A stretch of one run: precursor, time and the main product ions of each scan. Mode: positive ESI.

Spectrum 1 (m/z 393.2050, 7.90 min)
BEGIN PEAKS
123.0886 0.476
129.0536 0.505
135.1203 0.582
137.0632 0.514
139.1069 0.446
149.0226 0.874
165.9049 0.446
175.1204 0.505
181.0952 0.417
192.9390 0.582
222.9060 0.486
223.1170 0.408
324.1378 0.456
329.2666 0.476
345.9409 0.417
347.2613 0.622
356.2197 0.641
365.3026 1.000
369.1527 0.427
377.3100 0.456
391.2914 0.476
391.3410 0.476
END PEAKS

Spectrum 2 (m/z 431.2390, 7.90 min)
BEGIN PEAKS
105.0716 0.469
129.0671 0.510
149.1384 0.542
158.9641 0.448
197.1239 0.521
226.9515 0.583
235.1307 0.417
249.0835 0.531
251.1668 0.521
283.1360 0.448
318.1863 0.406
320.9145 0.427
345.2047 0.510
345.2417 0.844
363.2574 0.833
374.9328 0.489
383.2235 0.521
385.2279 1.000
415.2482 0.438
429.1143 0.469
429.3204 0.448
429.3575 0.500
END PEAKS

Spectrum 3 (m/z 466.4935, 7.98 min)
BEGIN PEAKS
128.9541 0.684
141.0521 0.566
145.0934 0.500
191.0696 0.513
241.1213 0.592
242.2813 1.000
243.9443 0.736
253.1290 0.750
299.1119 0.566
304.2060 0.566
307.2245 0.644
337.0753 0.644
337.2068 0.552
383.2507 0.526
421.1386 0.579
433.7516 0.513
450.3473 0.513
463.2994 0.947
463.7813 0.684
464.2785 0.473
464.3128 0.460
END PEAKS

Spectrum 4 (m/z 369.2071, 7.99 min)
BEGIN PEAKS
117.0693 0.464
146.0322 0.527
161.0947 0.509
183.1243 0.518
197.1319 0.491
199.1463 0.509
217.0392 0.500
223.1141 0.473
223.1766 0.482
226.9618 0.598
227.1447 0.660
261.1699 0.491
263.1301 0.518
265.1939 0.679
277.0984 0.455
281.1359 0.473
298.2386 0.482
307.2024 0.795
308.2349 0.875
315.1988 0.446
367.1998 1.000
367.2363 0.696
END PEAKS

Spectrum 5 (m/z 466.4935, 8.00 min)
BEGIN PEAKS
129.0695 0.447
235.1492 0.518
238.0691 0.482
262.9222 1.000
288.8534 0.482
297.1709 0.588
307.2261 0.459
335.1166 0.530
353.1657 0.530
365.1188 0.506
374.2245 0.718
386.1743 0.506
387.2699 0.647
389.1557 0.565
395.2638 0.482
419.4501 0.518
429.2177 0.565
435.1496 0.459
447.2156 0.576
463.2831 0.635
463.4260 0.482
464.7935 0.670
END PEAKS

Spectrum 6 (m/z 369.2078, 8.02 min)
BEGIN PEAKS
117.0689 0.360
128.0609 0.309
131.0915 0.338
138.0973 0.309
147.1172 1.000
159.1148 0.309
181.9908 0.412
188.1489 0.331
200.1106 0.301
207.1730 0.368
210.0463 0.360
227.1176 0.331
258.2006 0.331
268.2174 0.301
269.7055 0.353
281.1370 0.419
301.2034 0.353
311.8753 0.360
325.2173 0.375
339.1830 0.301
350.2682 0.338
352.2240 0.346
END PEAKS

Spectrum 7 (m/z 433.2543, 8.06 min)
BEGIN PEAKS
119.0838 0.169
144.0764 0.203
157.1079 0.190
158.9690 0.252
161.0998 0.207
163.1508 0.178
174.1236 0.203
226.9559 0.231
254.0571 0.174
297.6919 0.248
321.2493 0.231
340.6793 0.174
347.2147 0.347
351.2856 0.194
355.1535 0.178
362.6930 0.186
364.1572 0.244
415.2796 1.000
416.2802 0.203
430.1531 0.252
430.3141 0.219
431.2748 0.368
END PEAKS

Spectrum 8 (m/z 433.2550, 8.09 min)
BEGIN PEAKS
158.9664 0.343
161.0682 0.394
205.1148 0.343
220.0804 0.321
221.1414 0.365
222.0360 0.350
223.1344 0.372
226.9515 0.526
288.9169 0.401
315.1582 0.394
329.2515 0.350
331.0521 0.387
346.2253 0.394
347.2197 0.883
348.2241 0.453
352.9891 0.380
415.2828 1.000
419.2372 0.365
430.2718 0.350
431.1729 0.336
431.2174 0.511
431.2764 0.649
END PEAKS

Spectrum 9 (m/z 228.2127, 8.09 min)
BEGIN PEAKS
96.0523 0.339
105.9318 0.372
111.1200 0.421
113.9655 0.289
143.9951 0.380
145.9333 0.364
163.9370 0.339
181.9635 0.331
182.8934 0.421
183.9309 0.306
184.9632 0.438
186.9555 1.000
186.9821 0.298
203.1364 0.479
209.1499 0.405
226.1765 0.388
END PEAKS

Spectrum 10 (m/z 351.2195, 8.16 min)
BEGIN PEAKS
91.0545 0.082
146.0679 0.103
167.0728 0.079
173.9371 0.086
189.1160 0.113
207.0979 1.000
207.1318 0.098
208.1047 0.141
221.1947 0.079
247.1586 0.076
267.9005 0.084
282.9614 0.087
286.9990 0.087
288.9305 0.087
304.2263 0.101
318.6651 0.089
319.2354 0.112
333.2338 0.120
336.2569 0.089
349.1824 0.455
349.2369 0.098
349.2792 0.172
END PEAKS

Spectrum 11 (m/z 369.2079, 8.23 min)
BEGIN PEAKS
107.0879 0.720
117.0685 0.707
161.0957 0.547
162.9726 0.600
169.0615 0.507
181.1188 0.533
200.0508 0.507
201.1076 0.547
202.0568 0.507
211.1457 0.694
219.8500 0.774
223.1133 0.640
256.2020 0.520
271.9149 0.493
273.0612 0.480
288.9173 0.613
294.2340 0.547
299.1979 1.000
301.0793 0.747
333.3111 0.600
366.2644 0.587
367.2664 0.694
END PEAKS

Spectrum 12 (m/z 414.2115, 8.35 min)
BEGIN PEAKS
117.0726 0.227
126.0382 0.227
128.0648 0.261
143.0888 0.265
153.0585 0.338
165.0595 0.222
165.0876 0.231
166.0701 0.479
202.0679 0.231
208.1233 0.222
214.1603 0.252
220.1153 0.222
244.1440 0.312
287.1972 0.320
294.1312 0.231
300.1747 0.684
349.1853 0.248
382.2188 1.000
383.2192 0.312
384.2214 0.393
411.2554 0.231
412.2312 0.235
END PEAKS

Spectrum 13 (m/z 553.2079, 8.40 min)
BEGIN PEAKS
155.0689 0.268
158.1116 0.318
169.0664 0.401
173.0953 0.248
301.9115 0.306
315.1115 0.338
339.9623 0.287
343.1249 0.287
364.0576 0.331
365.2694 0.236
385.2773 0.223
399.2555 0.331
405.1656 0.344
419.1841 0.420
420.1859 0.274
424.0082 0.274
456.1744 0.338
523.3697 0.229
550.4243 0.656
551.3533 1.000
551.6289 0.255
END PEAKS

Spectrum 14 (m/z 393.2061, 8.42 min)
BEGIN PEAKS
125.0207 0.524
177.0843 0.512
184.1330 0.512
189.1210 0.695
193.9623 0.512
206.8965 0.524
207.2058 0.439
213.1598 0.536
221.1203 0.488
244.0770 0.451
250.1955 0.622
252.0492 0.415
265.1649 0.427
289.2126 0.573
325.0651 0.464
331.2180 0.439
357.2711 0.488
374.1958 0.439
391.1901 0.549
391.2529 1.000
391.2948 0.683
END PEAKS

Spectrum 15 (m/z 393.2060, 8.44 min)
BEGIN PEAKS
105.0752 1.000
120.0932 0.737
129.0644 0.859
140.0066 0.754
143.0865 0.702
149.0212 0.842
192.9632 0.983
199.1483 0.702
223.1191 0.789
239.1562 0.719
265.9627 0.877
271.1375 0.702
282.9039 0.702
283.2487 0.754
294.6811 0.737
305.2400 0.877
306.9005 0.754
314.1658 0.772
319.2117 0.667
339.1266 0.737
391.1821 0.684
391.2184 0.702
END PEAKS

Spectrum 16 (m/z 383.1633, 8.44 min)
BEGIN PEAKS
116.0351 0.555
133.0989 1.000
156.1413 0.777
188.0963 0.777
203.0422 0.500
206.9910 0.500
218.1243 0.528
239.1039 0.653
300.9168 0.555
303.2096 0.639
307.2248 0.500
312.2012 0.611
317.0977 0.625
331.2651 0.694
335.1989 0.486
339.2036 0.736
367.2575 0.611
368.3943 0.542
377.2158 0.542
381.1875 0.805
381.2303 0.639
381.2704 0.639
END PEAKS

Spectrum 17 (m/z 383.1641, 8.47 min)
BEGIN PEAKS
109.1007 0.734
111.0464 0.782
121.1006 0.641
122.1209 1.000
123.1147 0.766
144.8893 0.641
149.1378 0.688
163.1453 0.688
195.1169 0.656
202.2576 0.641
216.0632 0.672
231.0953 0.672
257.1359 0.828
278.8854 0.703
301.1974 0.922
302.2161 0.734
313.2283 0.703
345.2404 0.656
349.9221 0.688
356.1996 0.656
356.3949 0.813
381.1942 0.860
END PEAKS

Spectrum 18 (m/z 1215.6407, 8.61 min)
BEGIN PEAKS
158.9598 0.857
165.1263 0.746
209.0432 1.000
226.9541 0.984
295.9500 0.587
411.0916 0.698
497.3275 0.555
531.2022 0.698
533.8839 0.635
605.8826 0.635
632.5016 0.698
735.8785 0.619
884.2150 1.000
902.6108 0.777
974.9600 0.571
1075.6575 0.571
1076.8195 0.571
1082.7827 0.777
1151.6589 0.667
1169.8070 0.571
1181.6147 0.857
1213.8939 0.571
END PEAKS

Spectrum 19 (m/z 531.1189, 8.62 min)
BEGIN PEAKS
138.0362 0.127
143.1129 0.091
165.0617 0.164
180.0857 0.104
206.1001 0.146
214.1633 0.072
224.9600 0.080
226.9520 0.110
234.1324 0.098
244.1146 0.089
246.1322 0.072
247.1388 0.103
249.1444 0.131
263.1592 0.283
278.1002 0.079
279.1029 0.076
343.2213 0.073
387.2464 0.103
395.9194 0.073
452.1986 1.000
453.2013 0.328
454.1931 0.085
END PEAKS

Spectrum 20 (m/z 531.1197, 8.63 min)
BEGIN PEAKS
97.1005 0.044
138.0375 0.090
153.0639 0.036
166.0654 0.037
167.0774 0.052
179.0790 0.061
194.0996 0.054
206.0981 0.104
218.1014 0.069
234.1303 0.058
246.1305 0.076
248.1421 0.045
263.1593 0.154
264.1613 0.048
278.1068 0.036
339.2778 0.043
387.2479 0.133
388.2527 0.063
452.1977 1.000
453.2010 0.269
454.1976 0.144
456.1973 0.046
END PEAKS

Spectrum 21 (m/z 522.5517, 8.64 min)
BEGIN PEAKS
117.0708 0.794
153.0516 0.619
174.1105 0.731
269.1009 1.000
270.3133 0.778
291.1945 0.619
304.9141 0.635
307.2396 0.857
327.2078 0.667
363.1475 0.667
379.2098 0.699
381.2779 0.746
390.2510 0.651
398.2119 0.651
431.1959 0.984
443.3184 0.857
457.1796 0.619
480.2686 0.619
509.3818 0.699
519.3303 0.762
519.8284 0.683
520.2352 0.794
END PEAKS

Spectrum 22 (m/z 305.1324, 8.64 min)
BEGIN PEAKS
91.0527 0.772
105.0653 0.790
110.1030 0.684
145.1053 0.754
147.1209 1.000
183.8528 0.807
189.1626 0.790
196.8780 0.737
197.1349 0.719
201.1673 0.632
204.8728 0.684
229.1550 0.772
229.1928 0.544
230.1893 0.649
258.1930 0.491
275.1834 0.614
303.1062 0.684
303.1412 0.754
303.2314 0.684
END PEAKS

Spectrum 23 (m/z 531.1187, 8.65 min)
BEGIN PEAKS
119.0861 0.039
138.0351 0.049
140.0330 0.045
180.0878 0.063
201.1278 0.042
204.0818 0.059
206.1005 0.112
222.1044 0.044
234.1287 0.058
246.1326 0.053
247.1388 0.040
258.2131 0.039
263.1586 0.097
278.1038 0.054
387.2466 0.078
388.2542 0.059
419.2178 0.053
452.1984 1.000
453.1997 0.303
454.1919 0.211
455.1993 0.051
529.2971 0.045
END PEAKS

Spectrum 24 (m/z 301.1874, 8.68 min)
BEGIN PEAKS
74.0945 0.689
95.0855 0.869
113.0644 1.000
122.1079 0.820
171.1196 0.935
177.1057 0.574
223.1187 0.689
233.1146 0.722
241.8969 0.656
259.2785 0.640
283.1755 0.525
299.3246 0.607
END PEAKS

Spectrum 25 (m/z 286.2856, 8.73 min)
BEGIN PEAKS
95.0818 0.607
114.9428 0.623
161.9865 0.607
186.1888 0.574
207.1779 0.672
209.1272 0.804
220.9310 0.558
227.0396 0.607
253.2194 0.443
268.2955 0.820
269.1925 0.918
284.2884 0.590
284.3258 1.000
END PEAKS

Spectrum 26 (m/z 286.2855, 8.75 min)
BEGIN PEAKS
80.9216 0.620
93.0669 0.450
119.0861 0.430
141.0899 0.470
169.1033 0.360
177.1299 0.510
184.0985 0.630
189.1627 1.000
191.0063 0.460
195.1675 0.430
205.0581 0.520
207.1690 0.430
208.1700 0.390
212.0551 0.410
220.9349 0.370
237.0997 0.500
243.1368 0.430
243.2454 0.450
253.2239 0.370
270.9845 0.530
284.2936 0.450
284.3327 0.850
END PEAKS

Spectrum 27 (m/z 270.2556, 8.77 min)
BEGIN PEAKS
158.9628 0.558
197.7950 0.581
202.1081 0.628
204.1500 0.581
204.1841 0.430
210.9669 0.488
223.0246 1.000
229.2152 0.477
251.1224 0.756
268.1844 0.419
268.2137 0.500
END PEAKS

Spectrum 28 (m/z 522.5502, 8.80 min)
BEGIN PEAKS
133.0855 0.425
134.1089 0.453
173.0775 0.510
193.1102 0.462
205.1064 0.557
213.1668 0.472
242.2005 0.443
263.1669 0.453
279.7573 0.453
330.3430 0.434
367.9986 0.510
376.1663 0.528
376.2280 0.510
389.0580 0.481
409.1530 1.000
441.1786 0.962
442.1863 0.887
443.1752 0.519
444.9704 0.443
485.7874 0.576
518.3895 0.472
520.1534 0.481
END PEAKS

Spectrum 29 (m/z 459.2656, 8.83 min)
BEGIN PEAKS
121.1008 0.605
123.0818 0.506
252.8660 0.580
262.2059 0.506
263.2025 0.518
282.1520 0.506
301.2144 0.444
373.2043 0.506
375.2136 0.469
391.2786 0.691
393.1984 0.543
399.2050 0.457
405.1748 0.481
457.3109 1.000
END PEAKS

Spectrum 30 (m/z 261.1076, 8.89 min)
BEGIN PEAKS
115.0816 0.687
123.1130 0.625
149.0583 0.578
161.1393 0.812
162.1994 0.641
167.0013 0.843
177.1725 0.828
185.1072 0.641
189.0891 0.672
201.1648 0.625
218.1282 0.781
241.1890 0.484
242.1082 0.796
247.1061 0.812
251.1544 0.656
258.2775 0.953
259.1227 0.719
259.2809 1.000
END PEAKS

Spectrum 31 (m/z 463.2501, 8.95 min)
BEGIN PEAKS
152.9708 0.803
160.9905 0.803
242.2836 0.768
245.7694 0.696
246.8530 0.643
293.1783 0.625
295.1851 0.803
299.1641 0.625
300.1320 1.000
361.2668 0.678
364.2077 0.732
385.2798 0.678
388.8658 0.660
391.2000 0.857
416.1723 0.750
416.8871 0.643
453.2326 0.768
460.2393 0.660
460.8002 0.714
461.3343 0.714
END PEAKS

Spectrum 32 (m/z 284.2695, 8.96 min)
BEGIN PEAKS
130.1185 0.619
133.0814 0.619
159.1578 0.603
163.0015 0.667
190.1745 0.619
198.9923 0.667
207.1753 0.651
207.8750 0.619
226.8693 0.651
242.0683 1.000
253.2202 0.873
279.0799 0.651
282.1732 0.651
282.2788 0.698
END PEAKS

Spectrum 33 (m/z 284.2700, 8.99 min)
BEGIN PEAKS
102.1129 0.821
126.0939 1.000
135.1715 0.768
139.1189 0.696
144.0864 0.696
151.9709 0.643
158.1577 0.714
165.2038 0.768
207.1725 0.553
214.9720 0.821
215.0536 0.875
253.2119 0.714
260.0845 0.732
268.2993 0.696
282.2801 0.643
END PEAKS

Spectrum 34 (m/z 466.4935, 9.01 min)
BEGIN PEAKS
170.0984 0.333
204.9328 0.349
234.1370 0.349
242.2864 1.000
243.0531 0.380
256.9836 0.341
265.9636 0.620
281.1839 0.326
283.0689 0.372
291.1335 0.388
324.0661 0.333
328.2310 0.372
335.2098 0.341
350.1317 0.349
399.2054 0.426
424.8996 0.388
463.2352 0.349
463.2945 0.628
463.4427 0.426
463.7725 0.845
464.1883 0.620
464.2815 0.403
END PEAKS

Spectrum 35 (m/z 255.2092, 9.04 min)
BEGIN PEAKS
93.0669 0.098
95.0862 0.193
98.1058 0.199
107.0880 0.189
111.1184 0.161
116.0826 0.099
121.1007 0.150
125.0961 0.176
125.1310 0.126
127.1100 0.098
135.1165 0.499
136.1202 0.090
143.1086 0.088
151.1487 0.096
154.1367 0.090
163.1432 0.143
181.1620 0.098
189.0969 0.120
191.1804 1.000
192.1835 0.349
209.1889 0.662
223.1227 0.090
END PEAKS

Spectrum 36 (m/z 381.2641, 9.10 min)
BEGIN PEAKS
109.1005 1.000
110.1281 0.494
127.1152 0.714
128.9563 0.571
137.0492 0.546
158.9616 0.870
175.1651 0.546
177.0796 0.558
230.1170 0.649
239.2401 0.481
243.9458 0.520
303.2349 0.533
313.1972 0.442
321.2674 0.689
326.2764 0.546
338.9922 0.585
339.2853 0.533
340.1729 0.558
343.2184 0.689
352.0033 0.468
379.2139 0.754
379.7372 0.468
END PEAKS

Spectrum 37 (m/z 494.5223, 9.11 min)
BEGIN PEAKS
153.0492 0.592
209.0811 0.526
221.1536 0.802
226.9533 0.671
238.0965 0.592
270.3155 1.000
288.9190 0.619
313.2047 0.553
383.1649 0.500
383.7143 0.724
409.2669 0.500
423.3509 0.579
424.3485 0.513
449.2709 0.500
456.3293 0.513
457.3074 0.619
461.7607 0.605
465.3164 0.579
492.2254 0.619
492.2695 0.592
492.3666 0.540
492.7766 0.579
END PEAKS

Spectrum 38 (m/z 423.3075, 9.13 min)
BEGIN PEAKS
121.0988 0.444
122.1016 0.589
127.1505 0.589
153.9837 0.634
159.0846 0.444
181.1220 0.634
185.0042 0.400
204.0820 0.578
226.9556 0.444
247.1371 0.444
269.0717 0.422
287.0804 0.389
288.9217 0.989
333.2721 0.389
337.1520 0.433
343.1338 0.422
378.3117 0.544
392.1129 0.444
420.3019 0.567
421.1059 0.533
421.2521 0.444
421.3224 1.000
END PEAKS

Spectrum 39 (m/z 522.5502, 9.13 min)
BEGIN PEAKS
138.8746 0.807
184.8878 0.667
268.3052 0.772
270.3101 0.614
270.8896 0.982
285.1047 0.737
288.9140 0.702
312.3426 0.860
320.1592 0.667
334.1699 0.930
360.9258 0.614
376.2246 0.684
381.2906 0.825
444.8283 0.614
456.3082 0.649
459.9112 0.649
477.1128 0.825
483.2346 0.667
488.2736 0.649
500.7560 0.684
519.3057 0.684
520.5782 1.000
END PEAKS

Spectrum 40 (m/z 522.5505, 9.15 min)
BEGIN PEAKS
99.0870 0.817
158.9588 0.577
177.1503 0.662
183.0198 0.704
184.8936 0.634
226.9491 0.591
268.2884 0.676
270.3145 1.000
282.1217 0.605
313.2076 0.718
315.2676 0.591
372.1792 0.831
381.3001 0.648
387.0574 0.704
441.3049 0.605
455.7463 0.662
479.2395 0.775
484.2302 0.676
486.2871 0.648
498.2601 0.746
502.8678 0.662
519.8081 0.620
END PEAKS

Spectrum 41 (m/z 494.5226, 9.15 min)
BEGIN PEAKS
127.0269 0.396
129.0736 0.641
180.9743 0.415
226.9482 0.613
242.2891 0.924
247.1116 0.462
250.0669 0.481
270.3097 0.481
276.1643 0.585
288.9166 0.764
331.0555 0.406
337.8861 0.481
396.7713 0.472
423.3438 1.000
443.0832 0.396
455.1205 0.840
456.3200 0.406
456.8387 0.396
459.2789 0.453
477.3595 0.396
489.1479 0.444
491.3122 0.472
END PEAKS

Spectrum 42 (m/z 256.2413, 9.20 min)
BEGIN PEAKS
97.1005 0.433
120.9607 0.400
121.1030 1.000
143.0774 0.445
173.0984 0.489
191.1739 0.767
194.1069 0.467
201.1615 0.467
209.1989 0.689
213.9222 0.445
215.0938 0.456
231.1140 0.433
238.2547 0.411
240.2689 0.556
END PEAKS

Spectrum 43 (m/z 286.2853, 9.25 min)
BEGIN PEAKS
98.0635 0.396
174.8961 0.387
183.0655 0.349
209.1871 0.377
220.9282 0.340
238.9872 0.472
245.0856 0.425
261.1401 0.359
268.2996 0.330
270.0674 0.453
271.1472 0.321
274.8760 0.340
284.2961 1.000
284.3300 0.462
END PEAKS

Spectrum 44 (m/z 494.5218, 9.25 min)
BEGIN PEAKS
90.9766 0.629
158.9637 0.871
186.9194 0.838
195.0281 0.983
205.0776 0.661
256.0492 0.774
283.1352 0.838
283.2657 0.645
287.1942 0.726
288.9273 1.000
290.1830 0.807
291.9210 0.726
321.2167 0.774
386.2394 0.677
437.2311 0.677
444.7138 0.629
451.2332 0.903
451.3558 0.677
455.1218 0.758
465.3068 0.645
487.9601 0.726
491.3814 0.629
END PEAKS

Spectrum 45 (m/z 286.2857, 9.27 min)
BEGIN PEAKS
74.0876 0.416
117.0469 0.386
127.9794 0.436
133.1197 0.366
135.1199 0.584
141.1628 0.614
149.1282 0.406
158.9694 0.653
173.0929 0.406
195.1309 0.426
202.8921 0.396
204.8667 0.455
207.1801 0.663
220.9322 0.446
243.1920 0.357
255.2156 0.446
260.0832 0.357
263.0180 0.346
273.2256 0.446
281.1097 0.436
284.3025 0.911
284.3272 1.000
END PEAKS

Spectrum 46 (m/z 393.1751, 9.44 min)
BEGIN PEAKS
128.0631 0.714
145.1030 0.572
149.0266 1.000
243.9411 0.556
249.1808 0.587
265.1756 0.777
294.9451 0.587
325.2133 0.556
332.1396 0.572
333.9298 0.619
338.1537 0.587
352.1863 0.619
359.7472 0.714
375.3528 0.556
388.0021 0.825
390.2709 0.746
391.1231 0.587
391.2226 0.841
391.2975 0.762
END PEAKS

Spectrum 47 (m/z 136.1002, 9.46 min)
BEGIN PEAKS
93.0553 0.115
104.0500 0.103
106.0652 0.133
108.0696 0.136
114.9213 0.127
115.9604 0.112
120.0814 0.233
121.0892 1.000
122.0861 0.159
134.0698 0.109
134.0971 0.121
END PEAKS

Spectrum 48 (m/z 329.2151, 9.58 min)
BEGIN PEAKS
95.0840 0.336
183.9829 0.434
190.8941 0.336
193.1136 0.522
203.1483 0.504
231.0513 0.425
247.1252 0.345
247.8671 0.390
258.0764 0.416
268.2602 0.363
273.8787 0.425
281.0845 0.425
285.1961 0.602
286.2758 0.407
286.3082 1.000
289.2158 0.372
298.1635 0.390
321.0186 0.451
327.0865 0.398
327.2268 0.469
327.2506 0.460
327.3827 0.407
END PEAKS

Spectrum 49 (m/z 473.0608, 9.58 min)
BEGIN PEAKS
116.0525 0.073
128.1450 0.088
131.0644 0.038
144.1032 0.042
172.1152 0.356
173.1155 0.095
175.0339 0.047
200.9519 0.073
221.1364 0.038
252.0638 0.038
268.0234 0.039
286.0331 0.115
288.0369 0.045
290.0196 0.046
358.2664 0.046
434.2998 0.052
459.2767 0.041
470.2281 0.038
470.2920 0.055
470.3785 0.043
471.1047 1.000
471.1759 0.055
END PEAKS

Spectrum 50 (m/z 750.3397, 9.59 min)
BEGIN PEAKS
134.9056 0.055
164.9251 0.061
226.2552 0.055
226.9202 0.066
229.1196 0.065
231.9535 0.058
250.0680 0.063
262.9262 0.057
332.1731 0.066
364.8271 0.057
440.8806 0.072
483.1307 0.057
617.4570 0.057
678.4805 0.063
684.4414 0.068
693.3442 0.081
709.3793 1.000
710.3835 0.542
711.3762 0.672
712.3835 0.130
713.9332 0.062
747.8459 0.069
END PEAKS

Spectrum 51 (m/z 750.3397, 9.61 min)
BEGIN PEAKS
175.1444 0.063
247.2065 0.064
263.1227 0.064
272.9409 0.060
341.1066 0.064
384.1129 0.060
434.7643 0.072
441.2998 0.065
512.3157 0.060
586.8779 0.065
653.4279 0.082
683.4185 0.058
693.3536 0.079
709.3797 1.000
710.3833 0.331
711.3794 0.709
712.2911 0.064
712.3856 0.313
713.3786 0.103
716.5112 0.060
746.8509 0.127
747.8400 0.099
END PEAKS

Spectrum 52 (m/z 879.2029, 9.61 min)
BEGIN PEAKS
158.9720 0.054
172.1169 0.143
189.0838 0.049
226.9490 0.119
228.9660 0.052
264.9333 0.085
268.0233 0.051
270.0276 0.081
302.1763 0.057
351.2169 0.046
395.1706 0.048
405.9256 0.047
471.1054 1.000
472.1102 0.397
473.1023 0.607
473.5347 0.051
474.1007 0.226
475.0957 0.156
497.3787 0.053
651.8611 0.049
733.2933 0.047
876.5848 0.047
END PEAKS

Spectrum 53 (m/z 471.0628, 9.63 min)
BEGIN PEAKS
95.0838 0.234
102.9489 0.295
117.0581 0.234
172.1157 1.000
172.1440 0.244
174.1126 0.264
197.9826 0.218
226.9477 0.234
238.9971 0.254
279.0725 0.223
283.2030 0.234
286.0414 0.259
288.0297 0.279
317.1118 0.264
321.2497 0.234
336.9329 0.295
461.2095 0.228
467.5445 0.254
467.8139 0.228
468.5433 0.533
468.7914 0.249
469.2925 0.832
END PEAKS

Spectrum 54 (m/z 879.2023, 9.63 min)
BEGIN PEAKS
172.1147 0.266
226.9514 0.178
238.9017 0.094
265.9615 0.146
268.0283 0.084
272.9305 0.105
331.6649 0.090
357.0502 0.096
389.8427 0.086
434.9958 0.088
471.1035 1.000
472.1042 0.184
473.1032 0.605
474.1010 0.098
475.1013 0.103
586.7659 0.105
587.3011 0.088
610.9365 0.084
673.0065 0.102
792.0245 0.086
823.5178 0.082
877.6737 0.092
END PEAKS

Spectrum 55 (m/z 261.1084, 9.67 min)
BEGIN PEAKS
66.8930 0.707
119.0905 0.672
180.9453 0.776
181.1247 0.638
259.0774 0.672
259.1148 0.707
259.1510 0.672
259.2824 1.000
END PEAKS

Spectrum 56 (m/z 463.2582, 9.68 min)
BEGIN PEAKS
76.8797 0.475
173.1275 0.500
218.0252 0.512
236.0959 0.650
242.9354 0.650
327.9428 0.575
384.1698 1.000
385.1787 0.575
393.2041 0.525
403.8388 0.450
428.2245 0.600
441.2851 0.563
461.1839 0.612
END PEAKS

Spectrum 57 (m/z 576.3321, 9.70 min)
BEGIN PEAKS
135.0022 0.600
199.1235 0.729
205.0922 0.700
226.9524 0.843
227.9517 0.571
255.2130 0.686
265.1754 0.571
326.8443 0.586
345.2377 0.643
426.9156 0.643
430.9294 0.571
485.2790 0.757
491.3514 0.643
509.3953 0.757
517.5202 0.629
565.4036 0.671
565.8887 0.786
573.2769 0.986
573.3289 0.657
573.9036 1.000
574.3478 0.586
574.3980 0.886
END PEAKS

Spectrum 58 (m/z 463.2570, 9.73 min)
BEGIN PEAKS
109.1176 0.423
155.1387 0.471
177.0953 0.412
226.9792 0.506
251.0466 0.506
257.9315 0.576
267.1490 0.412
297.1805 0.506
321.1136 0.541
324.8650 0.541
327.9354 0.447
384.1713 0.365
393.2104 0.506
393.2400 0.529
415.1972 0.553
419.1965 0.459
460.2571 0.576
461.3167 1.000
461.4737 0.471
END PEAKS

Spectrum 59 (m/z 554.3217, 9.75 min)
BEGIN PEAKS
129.9841 0.254
147.0846 0.288
175.0359 0.249
176.0852 0.305
177.1139 0.249
199.1207 0.249
210.1068 0.283
271.1644 0.311
296.2894 0.288
304.8897 0.283
330.2418 0.283
340.3552 0.288
364.2065 0.266
376.2506 0.271
419.2333 0.294
436.8855 0.266
486.8933 0.339
551.3508 1.000
551.5903 0.260
551.6365 0.407
551.8727 0.367
552.3541 0.667
END PEAKS

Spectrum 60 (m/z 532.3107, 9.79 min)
BEGIN PEAKS
141.1679 0.374
158.9693 0.269
163.0749 0.298
177.1143 0.269
188.1053 0.310
226.9512 0.433
255.1372 0.316
294.9421 0.298
380.7853 0.275
395.2231 0.474
438.8351 0.269
439.2437 0.339
453.7915 0.526
483.3508 0.275
521.3624 0.597
522.3670 0.310
528.5017 0.263
529.3790 0.608
529.4111 0.415
530.3196 0.369
530.4417 0.298
530.5250 1.000
END PEAKS

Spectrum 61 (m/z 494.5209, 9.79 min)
BEGIN PEAKS
139.0460 0.351
141.0688 0.311
161.1292 0.284
194.1212 0.311
226.9540 0.378
235.0272 0.311
255.0927 0.264
261.1539 0.331
268.2990 0.277
270.3138 0.284
288.9212 0.338
356.9377 0.351
362.9190 0.284
373.2167 0.466
390.4011 0.250
407.2813 0.345
437.2276 0.392
471.1168 0.257
491.3066 0.250
492.2548 0.338
492.5530 1.000
492.8045 0.338
END PEAKS

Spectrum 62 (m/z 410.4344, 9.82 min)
BEGIN PEAKS
221.0204 0.847
221.1743 0.761
338.2525 0.761
341.2196 0.978
342.2496 0.761
343.2184 0.891
408.4260 1.000
END PEAKS

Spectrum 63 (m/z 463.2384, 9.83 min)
BEGIN PEAKS
159.9969 0.580
170.9819 0.565
201.1589 0.667
226.9522 0.536
239.0862 0.580
242.2441 0.565
245.0986 0.783
249.1431 0.739
255.1368 0.667
261.9098 0.551
292.2380 0.594
361.2054 0.536
383.3246 0.884
389.7129 0.783
397.2914 0.609
400.2517 0.623
402.2167 0.580
411.8029 0.754
447.3076 0.565
460.3635 0.652
461.2690 0.638
461.3233 1.000
END PEAKS

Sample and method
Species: Cyanobacteria
Instrument: maXis
Study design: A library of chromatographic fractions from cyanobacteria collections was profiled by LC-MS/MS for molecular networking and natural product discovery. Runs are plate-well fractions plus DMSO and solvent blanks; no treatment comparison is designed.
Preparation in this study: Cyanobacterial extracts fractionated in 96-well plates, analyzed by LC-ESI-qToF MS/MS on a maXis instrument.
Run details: method: LC-ESI-qToF MS/MS, maXis
Dataset: Cyanobacteria
